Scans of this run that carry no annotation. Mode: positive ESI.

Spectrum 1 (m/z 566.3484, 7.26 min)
564.457 (707)
564.393 (309)
563.226 (404)
474.284 (326)
382.334 (466)
381.334 (999)
313.202 (320)
265.139 (292)
113.083 (292)
102.095 (286)

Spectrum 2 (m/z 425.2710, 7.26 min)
360.848 (983)
284.293 (919)
257.276 (999)
245.096 (854)
230.103 (741)
181.987 (806)
163.108 (790)
135.120 (790)
133.106 (774)
111.114 (870)

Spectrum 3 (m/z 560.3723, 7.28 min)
502.293 (438)
501.291 (844)
489.245 (361)
428.743 (374)
292.238 (419)
241.918 (354)
184.075 (741)
159.066 (374)
120.092 (503)
104.106 (999)

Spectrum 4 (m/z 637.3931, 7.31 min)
635.269 (671)
634.352 (813)
577.291 (656)
489.742 (671)
483.283 (756)
430.780 (756)
287.257 (699)
278.198 (671)
226.970 (771)
184.070 (999)

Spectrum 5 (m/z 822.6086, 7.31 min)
621.374 (287)
583.895 (323)
544.203 (281)
497.351 (287)
411.310 (317)
273.175 (293)
186.124 (275)
185.074 (431)
184.071 (999)
173.057 (323)

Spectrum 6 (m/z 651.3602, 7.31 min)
651.358 (606)
471.276 (318)
435.262 (289)
369.334 (549)
283.013 (999)
220.937 (289)
184.070 (433)
155.115 (294)
144.092 (341)
110.064 (352)

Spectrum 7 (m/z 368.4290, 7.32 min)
363.358 (245)
314.347 (287)
291.877 (245)
256.298 (999)
254.283 (312)
243.868 (253)
241.031 (232)
194.110 (257)
156.173 (215)
142.084 (236)

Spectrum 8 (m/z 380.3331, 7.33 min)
380.330 (999)
274.264 (256)
251.183 (219)
235.142 (475)
208.120 (244)
197.125 (371)
189.124 (219)
172.118 (367)
159.114 (223)
147.111 (219)

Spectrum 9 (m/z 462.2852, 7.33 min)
402.264 (999)
390.173 (406)
230.115 (398)
223.148 (439)
208.140 (430)
184.073 (560)
162.126 (398)
158.999 (471)
145.096 (430)
133.064 (422)

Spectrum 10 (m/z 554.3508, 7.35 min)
552.393 (536)
552.268 (143)
551.322 (136)
529.347 (164)
370.339 (442)
369.336 (999)
251.092 (213)
184.072 (337)
155.012 (267)
95.091 (168)

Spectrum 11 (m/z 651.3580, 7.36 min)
651.354 (599)
632.415 (285)
595.409 (297)
466.868 (388)
374.301 (308)
369.331 (440)
288.925 (308)
284.114 (297)
284.017 (342)
184.070 (999)

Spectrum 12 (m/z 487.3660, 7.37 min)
487.363 (999)
484.409 (127)
427.139 (130)
356.265 (142)
326.883 (125)
296.069 (153)
262.251 (125)
213.210 (125)
179.088 (135)
123.068 (147)

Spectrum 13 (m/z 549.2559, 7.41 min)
549.251 (999)
547.346 (214)
531.224 (196)
488.286 (193)
477.221 (193)
390.237 (229)
339.237 (203)
293.177 (189)
184.075 (309)
146.984 (189)

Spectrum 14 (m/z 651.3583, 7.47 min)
628.191 (447)
499.285 (388)
489.288 (999)
472.283 (514)
422.829 (388)
284.017 (388)
283.019 (581)
259.166 (551)
203.057 (395)
181.082 (380)

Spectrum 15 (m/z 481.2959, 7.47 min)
481.293 (999)
356.228 (489)
351.293 (282)
348.083 (277)
325.069 (269)
323.239 (242)
291.714 (286)
256.263 (550)
195.025 (255)
145.099 (229)

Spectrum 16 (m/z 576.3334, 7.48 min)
490.297 (454)
489.293 (999)
451.186 (239)
370.346 (326)
335.151 (227)
303.177 (244)
284.289 (549)
189.994 (248)
186.078 (219)
145.192 (215)

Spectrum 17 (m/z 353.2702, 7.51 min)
314.213 (868)
313.211 (675)
303.178 (990)
248.938 (622)
170.072 (482)
150.020 (482)
149.009 (999)
136.939 (876)
132.961 (456)
130.999 (876)

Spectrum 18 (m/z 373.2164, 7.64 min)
330.886 (500)
313.200 (999)
295.192 (491)
250.170 (525)
249.164 (483)
223.052 (440)
130.997 (787)
121.096 (440)
114.026 (432)
87.023 (432)

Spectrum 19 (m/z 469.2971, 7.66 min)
361.230 (203)
345.230 (212)
343.223 (999)
341.208 (187)
338.335 (197)
298.782 (190)
212.998 (350)
179.061 (178)
158.039 (175)
106.065 (178)

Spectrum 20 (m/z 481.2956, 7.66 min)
481.292 (999)
357.239 (220)
356.229 (288)
355.222 (739)
331.218 (128)
302.319 (92)
231.142 (97)
200.199 (156)
184.078 (91)
135.072 (87)

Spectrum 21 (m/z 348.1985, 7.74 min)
348.197 (241)
335.149 (365)
314.210 (218)
314.076 (237)
268.107 (214)
249.199 (210)
248.114 (202)
219.173 (999)
219.137 (222)
182.063 (225)

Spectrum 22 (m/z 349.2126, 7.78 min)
335.156 (999)
320.175 (390)
317.142 (869)
264.274 (383)
253.123 (349)
219.175 (855)
203.143 (554)
166.868 (335)
158.100 (335)
137.030 (342)

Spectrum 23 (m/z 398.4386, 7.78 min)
363.302 (517)
343.199 (574)
230.242 (439)
211.150 (737)
191.104 (624)
175.108 (978)
157.099 (446)
153.053 (787)
148.119 (482)
147.116 (999)

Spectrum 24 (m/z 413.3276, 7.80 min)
413.323 (999)
339.212 (68)
302.122 (70)
228.223 (167)
183.119 (70)
154.030 (75)
153.056 (115)
147.116 (118)
137.102 (72)
129.955 (67)

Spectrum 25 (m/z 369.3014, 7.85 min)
369.300 (999)
359.199 (340)
339.210 (307)
337.208 (477)
324.320 (353)
320.203 (366)
186.135 (320)
179.029 (359)
160.149 (294)
147.116 (457)

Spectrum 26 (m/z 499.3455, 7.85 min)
369.235 (381)
355.222 (424)
340.885 (417)
337.208 (367)
283.266 (805)
244.229 (374)
200.223 (453)
200.198 (999)
184.072 (417)
123.116 (388)

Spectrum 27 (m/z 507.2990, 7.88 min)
505.331 (645)
504.320 (999)
444.306 (673)
395.154 (457)
392.200 (565)
228.134 (331)
219.176 (508)
197.078 (999)
179.068 (645)
151.075 (457)

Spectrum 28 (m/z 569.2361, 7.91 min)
567.292 (908)
566.475 (999)
396.357 (624)
376.826 (513)
374.767 (587)
352.099 (486)
276.185 (486)
234.179 (504)
232.927 (513)
104.111 (541)

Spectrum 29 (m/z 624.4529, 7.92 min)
624.447 (999)
622.404 (105)
579.234 (90)
553.248 (94)
462.249 (90)
437.365 (94)
329.325 (94)
221.129 (110)
155.011 (92)
113.060 (105)

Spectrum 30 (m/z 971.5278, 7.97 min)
661.287 (58)
660.292 (141)
659.284 (447)
580.416 (75)
350.090 (42)
337.217 (64)
336.220 (218)
335.217 (999)
245.947 (42)
111.116 (43)

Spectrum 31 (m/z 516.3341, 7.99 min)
516.328 (999)
456.307 (481)
404.196 (466)
403.182 (388)
266.137 (870)
248.124 (399)
230.116 (342)
174.124 (383)
167.077 (331)
132.109 (331)

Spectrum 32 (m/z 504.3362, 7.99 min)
504.329 (999)
502.304 (391)
444.302 (495)
392.198 (351)
390.188 (356)
388.241 (356)
369.209 (531)
254.132 (405)
236.130 (414)
208.129 (423)

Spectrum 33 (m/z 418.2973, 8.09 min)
418.293 (999)
416.278 (400)
356.359 (478)
331.255 (400)
313.207 (573)
296.199 (487)
250.072 (478)
236.159 (434)
119.091 (434)
95.084 (391)

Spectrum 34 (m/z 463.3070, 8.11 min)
461.284 (812)
439.312 (937)
406.295 (765)
353.186 (765)
353.114 (718)
349.227 (718)
275.260 (890)
241.117 (999)
198.143 (765)
182.041 (749)

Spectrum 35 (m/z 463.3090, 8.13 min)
461.358 (776)
461.323 (553)
422.306 (850)
352.255 (723)
351.176 (903)
313.207 (999)
307.156 (542)
210.183 (882)
169.028 (563)
131.087 (595)

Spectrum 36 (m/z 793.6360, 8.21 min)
433.306 (162)
411.323 (353)
382.299 (203)
381.296 (851)
266.170 (172)
250.176 (385)
236.162 (140)
222.181 (153)
221.174 (477)
184.073 (999)

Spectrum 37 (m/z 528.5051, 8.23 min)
528.497 (999)
515.243 (634)
312.296 (186)
311.293 (332)
283.261 (908)
273.261 (213)
272.255 (855)
244.225 (433)
225.074 (415)
207.063 (320)

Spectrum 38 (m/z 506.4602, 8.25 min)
359.244 (179)
290.893 (110)
237.110 (129)
229.233 (257)
228.230 (999)
201.203 (209)
200.199 (447)
195.097 (110)
137.084 (143)
62.973 (116)

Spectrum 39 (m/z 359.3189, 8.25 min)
323.239 (699)
299.181 (612)
249.145 (562)
223.151 (549)
217.043 (524)
190.985 (512)
159.149 (637)
157.097 (999)
105.070 (674)
95.083 (575)

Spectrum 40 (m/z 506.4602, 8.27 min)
504.364 (106)
371.234 (88)
268.256 (85)
256.266 (91)
229.238 (261)
228.229 (999)
223.045 (117)
219.178 (106)
201.207 (170)
200.200 (423)

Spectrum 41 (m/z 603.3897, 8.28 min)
603.394 (999)
544.370 (329)
543.372 (696)
542.344 (251)
478.318 (255)
348.218 (422)
292.155 (573)
275.144 (303)
256.132 (259)
246.146 (318)

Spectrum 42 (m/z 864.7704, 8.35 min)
508.455 (89)
507.457 (639)
506.454 (999)
505.299 (91)
503.384 (103)
465.254 (92)
460.840 (84)
438.863 (106)
381.295 (95)
184.072 (322)

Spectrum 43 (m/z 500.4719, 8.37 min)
498.441 (79)
359.267 (68)
359.239 (90)
312.296 (172)
311.294 (558)
284.264 (141)
283.264 (999)
255.228 (82)
226.946 (67)
158.963 (126)

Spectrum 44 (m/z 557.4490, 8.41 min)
379.291 (103)
378.789 (396)
378.288 (999)
245.155 (57)

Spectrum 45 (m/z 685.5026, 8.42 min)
683.538 (287)
682.531 (282)
548.547 (386)
531.468 (435)
530.455 (999)
512.447 (302)
391.227 (287)
236.146 (292)
184.072 (277)
163.148 (519)

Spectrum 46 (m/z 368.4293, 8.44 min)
264.329 (432)
247.925 (471)
237.168 (605)
221.224 (519)
219.172 (471)
159.114 (759)
158.100 (999)
143.093 (423)
119.083 (500)
107.080 (432)

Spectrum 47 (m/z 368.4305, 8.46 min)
366.326 (484)
365.225 (453)
352.218 (556)
310.687 (433)
189.162 (535)
185.097 (587)
165.013 (433)
159.114 (999)
157.099 (783)
98.972 (742)

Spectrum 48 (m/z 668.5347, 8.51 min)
666.500 (262)
666.449 (333)
627.405 (414)
529.412 (362)
515.460 (343)
514.463 (999)
496.446 (443)
326.293 (295)
263.124 (343)
163.147 (381)

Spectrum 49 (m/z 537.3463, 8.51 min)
535.326 (472)
478.326 (496)
477.316 (716)
304.141 (425)
276.124 (614)
275.115 (425)
256.271 (425)
232.990 (425)
213.075 (999)
211.059 (433)

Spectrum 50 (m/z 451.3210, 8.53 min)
451.316 (472)
425.160 (433)
337.163 (881)
315.233 (716)
307.051 (385)
279.161 (472)
256.265 (393)
230.249 (999)
169.114 (385)
131.087 (354)

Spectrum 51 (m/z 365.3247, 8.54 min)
365.325 (282)
296.246 (288)
239.176 (313)
227.105 (257)
225.158 (276)
203.019 (264)
158.105 (288)
157.100 (999)
149.140 (288)
109.103 (331)

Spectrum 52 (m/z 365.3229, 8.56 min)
363.244 (213)
171.114 (209)
169.101 (229)
159.114 (344)
157.100 (999)
149.021 (385)
142.082 (225)
141.069 (242)
133.103 (237)
124.069 (233)

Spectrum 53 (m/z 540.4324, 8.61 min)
532.877 (406)
482.419 (438)
455.282 (999)
432.293 (390)
426.362 (382)
366.397 (528)
235.145 (430)
212.244 (430)
184.070 (406)
127.040 (390)

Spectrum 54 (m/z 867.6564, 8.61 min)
469.335 (208)
458.335 (195)
457.327 (378)
452.328 (465)
451.318 (988)
442.814 (191)
440.320 (560)
439.314 (999)
377.331 (140)
184.074 (365)

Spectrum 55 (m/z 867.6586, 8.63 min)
470.332 (219)
469.326 (345)
457.327 (230)
452.322 (250)
451.361 (171)
451.318 (999)
445.367 (185)
440.321 (165)
439.317 (913)
184.074 (203)

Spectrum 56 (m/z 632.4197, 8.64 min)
632.414 (999)
630.571 (359)
575.350 (477)
572.386 (219)
362.930 (208)
325.156 (219)
309.154 (264)
251.087 (362)
226.951 (249)
158.961 (258)

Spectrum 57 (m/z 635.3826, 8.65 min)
635.376 (999)
633.424 (232)
632.406 (252)
575.355 (229)
336.324 (507)
325.162 (199)
307.150 (229)
269.101 (410)
226.947 (278)
209.086 (204)

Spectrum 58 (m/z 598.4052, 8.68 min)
595.284 (849)
469.341 (916)
407.751 (999)
375.267 (883)
323.157 (916)
280.215 (916)
254.140 (866)
200.124 (916)
157.101 (982)
104.108 (883)

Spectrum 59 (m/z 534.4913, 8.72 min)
534.484 (347)
532.379 (50)
257.268 (243)
256.263 (999)
228.230 (133)

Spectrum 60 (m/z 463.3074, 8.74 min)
463.301 (999)
461.357 (93)
421.195 (95)
354.187 (91)
353.190 (130)
352.186 (164)
351.177 (421)
349.097 (102)
335.213 (89)
183.064 (135)

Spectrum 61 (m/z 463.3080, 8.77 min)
401.176 (732)
384.895 (675)
378.356 (605)
376.335 (619)
359.248 (577)
351.175 (999)
298.108 (563)
239.019 (619)
135.077 (605)
132.988 (675)

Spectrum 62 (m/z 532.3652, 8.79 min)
529.574 (659)
529.502 (844)
529.224 (999)
465.212 (614)
397.230 (866)
285.270 (740)
284.263 (873)
283.261 (540)
250.169 (688)
226.949 (599)

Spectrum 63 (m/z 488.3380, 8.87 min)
383.216 (746)
359.242 (999)
334.169 (731)
331.759 (858)
322.250 (816)
285.271 (915)
195.045 (788)
177.118 (704)
166.091 (731)
165.098 (731)

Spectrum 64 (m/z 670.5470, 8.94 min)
612.428 (732)
530.505 (524)
386.272 (534)
371.283 (703)
370.278 (920)
277.179 (713)
260.242 (999)
243.064 (554)
226.952 (880)
163.138 (564)

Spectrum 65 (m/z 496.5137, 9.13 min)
496.507 (442)
312.296 (247)
311.294 (375)
283.263 (152)
258.280 (188)
240.266 (340)
230.248 (588)
213.236 (296)
212.236 (999)
158.964 (316)

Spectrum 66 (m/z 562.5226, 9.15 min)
562.515 (987)
560.532 (165)
560.436 (113)
559.527 (120)
285.297 (278)
284.294 (489)
276.267 (125)
257.269 (182)
256.263 (999)
226.949 (168)

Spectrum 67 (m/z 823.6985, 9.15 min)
821.720 (74)
820.587 (88)
487.353 (460)
486.356 (999)
415.341 (67)
389.298 (63)
366.184 (62)
226.949 (84)
185.073 (77)
184.073 (823)

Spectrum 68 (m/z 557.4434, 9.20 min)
557.438 (999)
553.724 (84)
449.245 (99)
256.263 (160)
241.071 (81)
237.112 (81)
226.955 (145)
197.080 (84)
151.070 (81)
141.076 (84)

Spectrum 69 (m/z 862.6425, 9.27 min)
860.064 (108)
859.561 (148)
727.463 (130)
378.890 (95)
279.253 (99)
226.953 (93)
184.072 (999)
158.961 (102)
141.019 (95)
73.884 (97)

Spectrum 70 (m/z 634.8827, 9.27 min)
533.413 (149)
493.481 (172)
465.335 (151)
291.201 (163)
252.250 (160)
230.921 (181)
226.951 (999)
209.131 (157)
158.960 (268)
151.038 (154)

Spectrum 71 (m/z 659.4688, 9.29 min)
659.459 (999)
599.455 (389)
599.440 (192)
519.490 (284)
518.489 (633)
517.478 (190)
509.298 (336)
500.480 (543)
356.354 (210)
262.253 (215)

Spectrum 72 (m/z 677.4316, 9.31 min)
675.462 (680)
674.452 (423)
617.404 (460)
565.294 (460)
540.464 (558)
535.487 (821)
516.507 (472)
409.226 (472)
239.091 (999)
164.010 (601)

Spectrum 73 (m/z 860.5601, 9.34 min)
858.628 (97)
858.535 (115)
628.044 (95)
488.860 (97)
441.293 (146)
367.199 (97)
362.920 (150)
317.195 (134)
203.021 (99)
184.072 (999)

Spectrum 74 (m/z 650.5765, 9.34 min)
650.570 (999)
516.485 (241)
494.485 (353)
403.265 (237)
330.884 (267)
316.131 (220)
262.250 (220)
235.128 (233)
201.050 (263)
180.135 (237)

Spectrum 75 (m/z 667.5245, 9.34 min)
558.495 (197)
541.481 (274)
530.490 (211)
529.486 (440)
528.476 (999)
510.477 (359)
314.381 (208)
279.103 (200)
251.091 (204)
243.060 (204)

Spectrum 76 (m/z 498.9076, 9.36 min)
311.287 (348)
246.908 (229)
226.951 (964)
225.116 (249)
213.076 (253)
184.070 (234)
178.922 (249)
160.966 (249)
158.963 (999)
107.147 (263)

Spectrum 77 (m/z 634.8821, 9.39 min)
574.451 (90)
526.304 (107)
519.296 (95)
395.278 (95)
362.918 (290)
283.267 (90)
226.950 (999)
138.138 (130)
127.042 (93)
95.081 (97)

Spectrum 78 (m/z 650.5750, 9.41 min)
650.568 (999)
526.262 (149)
494.484 (124)
378.274 (100)
341.297 (107)
298.338 (111)
293.258 (115)
289.121 (102)
244.928 (100)
133.100 (143)

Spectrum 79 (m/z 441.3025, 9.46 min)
441.297 (999)
439.422 (183)
439.334 (143)
422.437 (147)
416.355 (143)
315.156 (290)
171.005 (437)
161.095 (183)
129.127 (223)
95.085 (227)

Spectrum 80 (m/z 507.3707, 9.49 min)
507.369 (999)
505.274 (231)
447.278 (127)
423.242 (193)
395.259 (148)
297.278 (148)
295.261 (157)
277.260 (133)
240.235 (163)
170.051 (136)

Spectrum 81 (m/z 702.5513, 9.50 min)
700.511 (275)
699.586 (210)
362.922 (504)
340.290 (229)
339.289 (999)
325.270 (518)
251.236 (252)
226.952 (637)
184.072 (191)
180.042 (278)

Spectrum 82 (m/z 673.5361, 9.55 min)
670.528 (87)
605.403 (375)
603.435 (117)
519.496 (261)
518.490 (999)
502.491 (95)
501.483 (150)
500.480 (436)
262.252 (151)
156.041 (123)

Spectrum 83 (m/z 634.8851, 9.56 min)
632.523 (89)
632.443 (142)
582.774 (104)
380.366 (92)
362.924 (85)
329.263 (85)
294.938 (127)
277.928 (89)
226.950 (999)
158.965 (123)

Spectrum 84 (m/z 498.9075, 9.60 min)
496.365 (301)
383.247 (204)
262.248 (256)
233.085 (178)
226.950 (431)
181.048 (828)
158.963 (999)
154.063 (178)
109.070 (252)
90.979 (308)

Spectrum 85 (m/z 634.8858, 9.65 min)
633.341 (154)
632.450 (250)
285.097 (115)
263.179 (108)
226.950 (999)
218.922 (104)
213.157 (106)
158.964 (138)
123.119 (115)
88.095 (125)

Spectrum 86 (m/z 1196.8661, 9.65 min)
1118.363 (61)
739.471 (56)
705.449 (56)
702.485 (102)
701.480 (550)
700.553 (113)
700.476 (999)
614.435 (75)
599.405 (57)
442.915 (59)

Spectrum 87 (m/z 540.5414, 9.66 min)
393.066 (100)
312.300 (173)
311.293 (578)
311.238 (88)
284.292 (464)
284.262 (116)
284.148 (98)
283.260 (290)
257.265 (201)
256.263 (999)

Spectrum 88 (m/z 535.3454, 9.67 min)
533.375 (999)
533.249 (540)
473.355 (714)
435.242 (560)
303.275 (571)
298.919 (550)
226.949 (897)
177.100 (612)
163.159 (683)
105.072 (581)

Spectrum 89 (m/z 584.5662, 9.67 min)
584.559 (999)
582.540 (155)
581.425 (143)
581.378 (119)
520.361 (192)
519.364 (658)
407.244 (143)
311.299 (264)
256.262 (313)
226.947 (179)

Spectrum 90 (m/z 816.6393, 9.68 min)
816.632 (999)
814.563 (324)
813.562 (290)
755.502 (220)
747.519 (193)
746.502 (382)
534.362 (184)
323.107 (273)
184.074 (477)
158.963 (299)

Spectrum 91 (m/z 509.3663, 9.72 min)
509.360 (999)
474.457 (182)
398.233 (303)
397.234 (500)
342.175 (168)
283.266 (275)
256.267 (157)
226.251 (161)
149.132 (164)
133.089 (189)

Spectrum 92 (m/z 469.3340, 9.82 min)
469.332 (999)
398.876 (285)
362.104 (422)
346.367 (285)
329.170 (467)
189.011 (324)
181.076 (337)
171.002 (337)
135.079 (357)
133.907 (324)

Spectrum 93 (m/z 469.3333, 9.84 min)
461.345 (303)
428.377 (336)
330.175 (426)
329.170 (999)
295.163 (295)
265.109 (303)
172.109 (483)
171.002 (352)
165.052 (360)
65.080 (426)

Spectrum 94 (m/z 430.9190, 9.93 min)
359.286 (274)
226.954 (329)
191.137 (205)
188.113 (196)
179.101 (196)
179.064 (219)
177.092 (224)
165.093 (233)
158.962 (999)
144.109 (192)

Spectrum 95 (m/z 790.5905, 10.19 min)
788.542 (999)
745.501 (411)
741.485 (406)
417.294 (259)
401.312 (380)
290.975 (274)
226.952 (522)
184.073 (746)
164.006 (289)
142.087 (269)

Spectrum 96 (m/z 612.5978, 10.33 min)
612.591 (999)
610.345 (68)
594.584 (90)
312.330 (114)
311.295 (66)
292.271 (56)
284.292 (90)
283.256 (72)
283.186 (57)
262.259 (57)

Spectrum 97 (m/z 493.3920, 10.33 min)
493.386 (999)
490.389 (176)
437.498 (118)
382.269 (338)
381.259 (882)
367.178 (90)
355.117 (81)
269.133 (321)
165.090 (81)
124.164 (105)

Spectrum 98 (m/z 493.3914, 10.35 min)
493.385 (768)
431.288 (41)
391.223 (43)
383.269 (63)
382.321 (64)
382.265 (203)
381.259 (999)
269.134 (275)
223.126 (41)
201.858 (41)

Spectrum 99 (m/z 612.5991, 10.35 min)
612.592 (999)
338.345 (59)
312.372 (58)
312.329 (92)
311.288 (91)
285.299 (76)
284.292 (289)
262.250 (80)
158.964 (98)
49.954 (57)

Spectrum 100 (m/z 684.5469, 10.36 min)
682.638 (195)
640.474 (171)
561.511 (145)
525.519 (171)
289.142 (145)
243.082 (212)
225.075 (999)
208.080 (150)
207.061 (236)
164.009 (327)

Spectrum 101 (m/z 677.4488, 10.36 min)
677.439 (999)
537.492 (180)
518.480 (184)
380.747 (184)
351.260 (205)
270.980 (191)
226.950 (173)
177.081 (194)
162.027 (247)
98.060 (201)

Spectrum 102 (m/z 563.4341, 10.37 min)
563.428 (999)
561.363 (77)
511.548 (77)
452.301 (108)
451.299 (209)
258.218 (85)
226.950 (669)
158.963 (197)
134.096 (70)
95.089 (78)

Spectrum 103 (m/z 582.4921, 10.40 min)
582.486 (999)
580.571 (56)
312.305 (81)
311.126 (56)
298.909 (58)
283.260 (80)
226.949 (128)
139.110 (56)
131.954 (55)
107.971 (62)

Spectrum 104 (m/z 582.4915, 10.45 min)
582.488 (731)
580.312 (263)
535.368 (283)
470.381 (283)
311.290 (999)
238.174 (229)
158.963 (404)
111.120 (234)
107.965 (273)
94.010 (239)

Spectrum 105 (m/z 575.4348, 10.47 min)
575.431 (999)
573.473 (81)
572.842 (74)
517.420 (193)
466.310 (78)
463.306 (166)
253.176 (125)
235.168 (81)
208.948 (72)
121.062 (75)

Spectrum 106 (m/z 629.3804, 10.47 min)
629.376 (999)
627.531 (405)
386.169 (189)
362.937 (213)
350.347 (189)
311.290 (374)
249.152 (182)
226.951 (538)
219.111 (196)
146.988 (178)

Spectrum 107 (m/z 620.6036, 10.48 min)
620.599 (999)
587.550 (129)
509.840 (142)
336.320 (330)
312.882 (155)
312.300 (261)
311.296 (271)
274.274 (147)
226.943 (127)
90.974 (140)

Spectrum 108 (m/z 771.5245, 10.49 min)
771.518 (792)
769.544 (94)
498.900 (116)
430.914 (347)
421.258 (124)
363.925 (98)
362.922 (538)
294.940 (169)
226.952 (999)
184.072 (100)

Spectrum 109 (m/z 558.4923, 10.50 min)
558.485 (999)
556.480 (106)
555.475 (142)
335.206 (72)
311.300 (62)
310.309 (58)
276.929 (67)
158.963 (92)
149.023 (78)
108.081 (62)

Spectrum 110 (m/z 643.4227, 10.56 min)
641.606 (145)
641.428 (161)
640.593 (143)
624.810 (140)
576.431 (662)
575.426 (999)
545.452 (140)
364.261 (155)
283.264 (153)
109.065 (133)

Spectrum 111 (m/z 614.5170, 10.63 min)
614.512 (999)
612.590 (802)
568.362 (162)
544.446 (200)
331.108 (150)
312.331 (204)
285.305 (143)
284.291 (267)
283.259 (140)
276.949 (169)

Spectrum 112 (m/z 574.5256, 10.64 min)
572.500 (320)
572.319 (270)
571.512 (331)
463.301 (999)
309.171 (287)
291.175 (348)
285.263 (270)
230.203 (315)
179.070 (326)
107.096 (320)

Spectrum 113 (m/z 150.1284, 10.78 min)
150.130 (526)
136.100 (329)
135.103 (999)
134.095 (565)
133.075 (762)
122.086 (322)
121.086 (315)
119.057 (427)
107.068 (414)
106.070 (414)

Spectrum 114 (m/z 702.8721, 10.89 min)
700.534 (81)
637.476 (59)
362.924 (530)
294.939 (129)
242.922 (62)
228.964 (84)
226.950 (999)
164.003 (59)
158.962 (152)
92.030 (67)

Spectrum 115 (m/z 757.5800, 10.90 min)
755.597 (421)
692.515 (402)
691.506 (585)
352.886 (459)
334.144 (327)
273.258 (321)
271.990 (321)
236.150 (321)
230.934 (408)
226.953 (999)

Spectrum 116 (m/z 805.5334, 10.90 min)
803.612 (576)
802.598 (615)
765.617 (479)
702.860 (439)
566.888 (576)
392.208 (999)
362.929 (655)
318.136 (528)
270.987 (471)
226.953 (471)

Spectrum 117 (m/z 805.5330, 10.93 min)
805.529 (999)
803.573 (540)
744.518 (263)
384.288 (278)
297.101 (309)
273.791 (263)
226.952 (819)
223.104 (293)
200.953 (263)
136.115 (263)

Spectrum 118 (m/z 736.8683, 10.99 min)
716.535 (289)
635.891 (295)
498.912 (403)
430.929 (656)
430.895 (626)
275.253 (301)
226.949 (999)
164.023 (307)
158.961 (373)
125.137 (361)

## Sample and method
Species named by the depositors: Bryozoan and Tunicates
Mass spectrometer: maXis
Preparation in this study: Invertebrate extracts analysed by UPLC-MS/MS on a maXis instrument.
Study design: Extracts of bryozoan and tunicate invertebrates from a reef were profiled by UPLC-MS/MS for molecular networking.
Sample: method: UPLC-MS/MS, maXis; material: invertebrate extract (bryozoan or tunicate)
Title: Moorea Reef Invertebrate Interactions UPLC MS/MS
Accession: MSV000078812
